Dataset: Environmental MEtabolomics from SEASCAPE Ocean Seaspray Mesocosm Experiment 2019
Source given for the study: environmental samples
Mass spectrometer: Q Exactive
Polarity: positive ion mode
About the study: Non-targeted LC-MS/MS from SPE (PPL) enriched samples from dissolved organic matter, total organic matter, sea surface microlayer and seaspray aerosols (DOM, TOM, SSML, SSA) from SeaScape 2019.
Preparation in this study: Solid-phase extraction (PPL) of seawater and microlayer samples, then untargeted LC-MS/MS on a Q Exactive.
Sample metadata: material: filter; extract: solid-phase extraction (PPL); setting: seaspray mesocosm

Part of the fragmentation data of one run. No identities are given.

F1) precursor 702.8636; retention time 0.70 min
90.9763[31]
158.9639[67]
226.9512[100]

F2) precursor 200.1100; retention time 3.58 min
128.9500[1]
146.9613[1]
182.1185[2]
200.1068[100]

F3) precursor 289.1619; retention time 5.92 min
219.0907[6]
257.1357[100]
271.1513[76]
289.1618[90]

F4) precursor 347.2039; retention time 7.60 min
315.1774[100]
329.1930[46]
347.2038[54]

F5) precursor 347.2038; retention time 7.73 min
288.1714[5]
315.1774[100]
319.1902[3]
329.1935[61]
347.2061[54]

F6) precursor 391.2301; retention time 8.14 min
373.2197[100]
374.2231[15]
391.2303[44]

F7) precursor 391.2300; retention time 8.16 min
373.2195[100]
374.2230[16]
391.2302[44]

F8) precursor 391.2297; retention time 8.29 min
373.2194[100]
374.2229[16]
391.2300[43]

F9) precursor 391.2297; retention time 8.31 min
373.2195[100]
374.2229[16]
391.2301[44]

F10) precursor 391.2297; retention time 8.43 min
373.2193[100]
374.2227[14]
391.2299[45]

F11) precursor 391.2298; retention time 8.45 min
373.2192[100]
374.2226[14]
391.2299[44]

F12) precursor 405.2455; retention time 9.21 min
373.2191[100]
387.2346[26]
405.2453[34]

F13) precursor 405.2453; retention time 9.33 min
373.2191[100]
387.2347[23]
405.2452[33]

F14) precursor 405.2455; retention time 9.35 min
373.2194[100]
387.2350[30]
405.2458[35]

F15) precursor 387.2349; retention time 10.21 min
387.2354[100]

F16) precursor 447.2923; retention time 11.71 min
446.2804[11]
447.2923[100]

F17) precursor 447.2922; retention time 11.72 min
446.2800[16]
447.2918[100]

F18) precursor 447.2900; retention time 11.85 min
446.2799[23]
447.2917[100]

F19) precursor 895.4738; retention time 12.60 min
308.1218[12]
340.1854[8]
354.1990[9]
393.2107[29]
420.2213[8]
453.2684[31]
461.2166[6]
506.2942[33]
533.3073[10]
534.2892[16]
552.3087[8]
566.3505[31]
577.3304[10]
585.3822[6]
593.3232[34]
603.3120[6]
609.3208[10]
621.3176[28]
639.3314[83]
674.3881[9]
692.3950[26]
708.3915[15]
720.3956[20]
738.4003[100]
752.3723[7]
821.4726[8]
833.4694[11]
851.4863[43]

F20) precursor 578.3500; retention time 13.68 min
372.2351[100]
430.2404[3]
546.3239[29]
578.3510[16]

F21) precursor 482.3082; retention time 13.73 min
185.1145[10]
228.1202[30]
277.1769[100]
482.3094[3]

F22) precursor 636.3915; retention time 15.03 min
89.0593[4]
133.0853[2]
175.1109[3]
430.2769[100]
431.2603[25]
445.2722[2]
488.2812[4]
604.3651[21]
636.3925[20]

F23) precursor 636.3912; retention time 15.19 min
430.2766[100]
431.2621[6]
445.2784[2]
488.2841[3]
564.3810[3]
604.3652[21]
636.3937[21]

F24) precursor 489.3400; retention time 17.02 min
446.2844[1]
489.3387[100]

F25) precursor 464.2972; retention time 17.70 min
185.1145[10]
228.1203[100]
259.1662[3]
464.2977[38]

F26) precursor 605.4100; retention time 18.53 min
562.3560[1]
563.3654[5]
605.4126[100]

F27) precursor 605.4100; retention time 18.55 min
562.3616[2]
563.3661[5]
564.3690[1]
605.4124[100]

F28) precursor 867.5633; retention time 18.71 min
162.9473[2]
176.1741[2]
195.2388[2]
240.9836[2]
331.2085[2]
345.1851[2]
371.2395[4]
385.2212[4]
403.2285[3]
429.2813[2]
443.2600[7]
487.3234[2]
501.3023[3]
795.5425[100]
796.5451[42]
797.5523[3]
867.5626[84]

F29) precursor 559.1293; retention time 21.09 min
54.9124[3]
60.0256[3]
125.8756[3]
152.8406[3]
175.1468[5]
194.1602[3]
288.7296[3]
293.2057[3]
323.1830[3]
338.2659[14]
352.2808[43]
353.2582[5]
353.2812[11]
396.2685[7]
526.3708[11]
527.3669[5]
529.6373[3]
559.1298[100]

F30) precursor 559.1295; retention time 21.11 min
117.9116[4]
121.1006[5]
126.9638[5]
134.0782[4]
135.1165[8]
135.8767[4]
139.8972[4]
175.1474[21]
176.1504[9]
193.1585[26]
194.1618[19]
216.1694[4]
225.8981[4]
293.2079[6]
338.2670[21]
339.2680[7]
352.2815[100]
353.2867[5]
390.2079[5]
395.4519[4]
396.2705[8]
402.4451[5]
446.0329[5]
479.3334[5]
526.3663[21]
527.3732[5]
559.1291[94]

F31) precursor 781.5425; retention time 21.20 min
55.9752[3]
69.0792[3]
89.8878[3]
133.0999[3]
220.9143[6]
222.1763[4]
233.7391[3]
250.1760[10]
284.1924[4]
290.8276[4]
294.0581[4]
297.8847[3]
489.9846[3]
503.3135[5]
507.5904[4]
508.3597[4]
513.8875[4]
545.3642[100]
546.3640[6]
781.5453[74]

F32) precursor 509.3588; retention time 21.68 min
59.9167[4]
60.0877[5]
91.8589[4]
259.1661[16]
273.1826[15]
339.1847[5]
416.0767[5]
445.1247[5]
449.9186[4]
509.3603[100]

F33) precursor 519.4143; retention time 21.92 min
134.1638[2]
168.9399[2]
263.2942[2]
269.2258[17]
283.2237[100]
284.7288[2]
325.3994[2]
349.3808[2]
430.0127[2]
478.0936[2]

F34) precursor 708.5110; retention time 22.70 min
60.9325[3]
61.0547[3]
80.9890[3]
307.2735[3]
326.0573[3]
383.1354[3]
421.9856[4]
439.2018[37]
495.2641[100]
551.3244[20]
655.8030[3]
699.9853[3]

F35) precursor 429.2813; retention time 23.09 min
71.0236[3]
87.1188[4]
91.0569[6]
103.1160[4]
105.8478[3]
111.8741[4]
146.1319[4]
197.2200[4]
207.8493[4]
238.8673[4]
252.8008[4]
319.9271[4]
326.0122[4]
342.1789[4]
351.3421[4]
359.0269[10]
387.2335[12]
396.9699[4]
397.7404[4]
429.2805[100]

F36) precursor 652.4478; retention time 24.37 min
71.0849[6]
251.0456[4]
321.1209[2]
327.0774[19]
397.1555[63]
467.2337[100]
526.9482[2]
537.3116[69]

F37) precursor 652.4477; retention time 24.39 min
71.0852[5]
251.0456[4]
321.1220[3]
327.0769[18]
391.1995[2]
397.1554[64]
467.2333[100]
537.3113[67]
642.6850[2]

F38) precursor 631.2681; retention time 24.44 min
64.9928[3]
103.0107[3]
115.0679[3]
142.9379[11]
164.9212[3]
165.9421[3]
168.9190[3]
197.2189[5]
198.1207[3]
242.1719[3]
302.0218[3]
311.1246[26]
312.2893[3]
343.1305[100]
350.7435[3]
361.1413[8]
380.8956[3]
423.6608[3]
480.1607[3]
537.0010[3]
604.3110[3]

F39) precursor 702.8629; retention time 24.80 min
90.9762[31]
158.9637[69]
226.9509[100]

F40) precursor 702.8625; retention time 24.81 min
90.9762[35]
158.9637[70]
226.9510[100]

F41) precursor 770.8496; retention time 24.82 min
90.9762[23]
158.9637[49]
226.9510[100]

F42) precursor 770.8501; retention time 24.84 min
72.9175[5]
80.0388[6]
90.9766[20]
104.8801[6]
152.8431[6]
158.9637[50]
226.9511[100]
227.8031[5]
558.2107[6]
661.1476[5]
673.3557[6]
760.3094[6]

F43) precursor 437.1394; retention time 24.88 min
116.9716[19]
191.0362[62]
203.0361[21]
204.0301[12]
205.0162[12]
205.0518[49]
207.0311[45]
208.0393[14]
217.0520[14]
219.0676[16]
221.0468[14]
222.0546[14]
231.0698[14]
232.0757[41]
233.0831[100]
245.0865[13]
246.0909[86]
247.0988[36]
249.0779[18]
260.1068[19]
273.1159[19]
274.1226[20]
311.1510[26]
334.1671[90]
409.1187[14]
414.1234[35]
432.1342[79]
437.1404[12]

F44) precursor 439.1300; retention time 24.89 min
118.9672[15]
193.0314[53]
205.0312[17]
207.0130[12]
207.0468[42]
209.0264[44]
210.0346[16]
219.0480[13]
221.0623[13]
233.0622[14]
233.0827[14]
234.0708[42]
235.0783[100]
246.0911[13]
247.0777[14]
248.0860[82]
249.0940[34]
251.0733[16]
262.1017[17]
275.1104[21]
276.1179[20]
313.1462[22]
334.1659[13]
336.1621[77]
411.1145[17]
416.1196[36]
434.1301[89]
439.1344[12]

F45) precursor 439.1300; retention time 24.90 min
118.9671[14]
191.0158[12]
193.0315[59]
206.0252[10]
207.0467[32]
209.0263[41]
210.0351[17]
219.0475[13]
221.0626[14]
233.0621[13]
233.0824[14]
234.0705[47]
235.0780[100]
246.0909[13]
247.0790[11]
248.0861[86]
249.0947[25]
251.0724[15]
262.1019[12]
275.1108[16]
276.1171[15]
313.1460[15]
315.0358[12]
336.1623[64]
411.1145[16]
416.1190[34]
434.1299[77]
439.1354[13]

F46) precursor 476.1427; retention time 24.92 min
91.0541[3]
105.0698[4]
117.0692[4]
131.0858[4]
132.9586[10]
155.9742[11]
229.0309[100]
243.0464[35]
257.0622[40]
271.0779[99]
285.0924[13]
298.9314[3]
298.9656[4]
302.9619[6]
312.9475[7]
323.0387[12]
326.9623[8]
326.9977[5]
330.9558[3]
330.9964[4]
337.0200[5]
341.0145[3]
355.0307[5]
358.9884[6]
373.0403[5]
401.0352[6]
430.1094[19]
440.1153[4]

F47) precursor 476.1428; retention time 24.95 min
91.0536[4]
132.9585[7]
133.1010[6]
155.9741[11]
216.8255[4]
229.0312[97]
230.1887[4]
243.0471[27]
257.0625[27]
271.0779[100]
285.0939[44]
286.8920[5]
298.9294[10]
302.9614[12]
312.9470[6]
323.0400[13]
326.9614[12]
336.8672[4]
337.0195[5]
337.0553[11]
358.9838[7]
369.0443[7]
371.8066[4]
373.0403[9]
385.8932[4]
430.1123[21]

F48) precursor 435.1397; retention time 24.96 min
91.0539[4]
131.0852[5]
145.1012[3]
178.9787[3]
196.9891[2]
229.0314[3]
267.0822[4]
269.0984[5]
271.0781[3]
321.0077[3]
349.0558[2]
351.0720[7]
365.0731[3]
367.0655[10]
369.0811[25]
371.0956[3]
379.0868[5]
387.0928[4]
389.1073[31]
392.0992[3]
394.1100[4]
405.1036[2]
407.1180[100]
412.1231[45]
430.1339[24]
435.1392[7]

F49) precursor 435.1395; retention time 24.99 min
91.0538[4]
131.0854[5]
178.9785[3]
209.0250[2]
267.0838[4]
269.0986[6]
349.0593[2]
351.0718[7]
365.0726[3]
367.0661[9]
369.0814[30]
379.0868[5]
387.0917[5]
389.1074[31]
392.0966[3]
394.1104[3]
405.1040[2]
407.1183[100]
412.1237[36]
430.1344[23]
435.1391[6]

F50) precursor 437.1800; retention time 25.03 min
191.0364[22]
193.0156[16]
205.0511[16]
207.0308[15]
217.0509[11]
218.0597[35]
219.0673[82]
231.0676[25]
232.0751[100]
233.0828[48]
235.0621[14]
245.0832[9]
246.0910[34]
273.1137[11]
274.1216[20]
286.9871[11]
297.0072[9]
299.0238[12]
311.0232[18]
326.0474[9]
334.1673[12]
353.0720[12]
371.0781[12]
391.1056[12]
408.1219[9]
409.1173[51]
414.1215[28]
432.1331[41]

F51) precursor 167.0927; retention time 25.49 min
77.9372[4]
79.0540[27]
81.0442[7]
93.0692[6]
105.0328[7]
107.0849[8]
121.0641[9]
122.0709[59]
125.0818[84]
139.0747[9]
139.0975[54]
140.0810[8]
149.0239[19]
149.0953[12]
150.0654[10]
152.0622[5]
167.0920[100]
